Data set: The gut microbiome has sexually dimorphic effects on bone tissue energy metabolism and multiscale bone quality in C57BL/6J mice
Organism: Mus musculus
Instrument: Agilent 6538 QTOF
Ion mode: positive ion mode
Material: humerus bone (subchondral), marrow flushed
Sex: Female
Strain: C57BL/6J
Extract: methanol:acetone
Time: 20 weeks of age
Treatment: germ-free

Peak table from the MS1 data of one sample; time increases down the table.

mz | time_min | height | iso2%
252.965 | 0.28 | 1.7e3 | -
1042.785 | 0.28 | 1.7e3 | -
262.129 | 0.28 | 1.7e3 | -
240.171 | 0.28 | 1.4e3 | -
542.919 | 0.28 | 1.3e3 | -
217.097 | 0.30 | 7.4e3 | -
274.058 | 0.30 | 2.9e3 | -
133.956 | 0.30 | 2.3e3 | -
312.033 | 0.30 | 2.2e3 | -
146.999 | 0.30 | 2.0e3 | -
1110.770 | 0.30 | 1.1e3 | -
118.120 | 0.32 | 6.7e3 | -
151.126 | 0.32 | 3.6e3 | -
331.204 | 0.32 | 2.4e3 | -
311.002 | 0.32 | 2.3e3 | -
152.115 | 0.32 | 2.3e3 | -
191.024 | 0.32 | 1.9e3 | -
240.224 | 0.32 | 1.5e3 | -
305.154 | 0.34 | 5.3e3 | -
164.139 | 0.34 | 3.6e3 | -
198.125 | 0.34 | 3.2e3 | -
135.102 | 0.34 | 3.1e3 | -
111.088 | 0.34 | 2.6e3 | -
139.104 | 0.34 | 2.3e3 | -
288.074 | 0.34 | 1.4e3 | -
336.944 | 0.34 | 1.2e3 | -
131.959 | 0.37 | 4.6e3 | -
213.007 | 0.37 | 2.2e3 | -
123.154 | 0.37 | 2.1e3 | -
203.026 | 0.37 | 1.8e3 | -
120.078 | 0.37 | 1.5e3 | -
226.152 | 0.39 | 7.8e3 | -
188.026 | 0.39 | 3.8e3 | -
104.958 | 0.39 | 3.3e3 | -
215.119 | 0.39 | 3.3e3 | -
243.936 | 0.39 | 3.2e3 | -
166.133 | 0.39 | 2.3e3 | -
329.100 | 0.39 | 1.8e3 | -
270.975 | 0.41 | 5.2e3 | -
295.147 | 0.41 | 3.2e3 | -
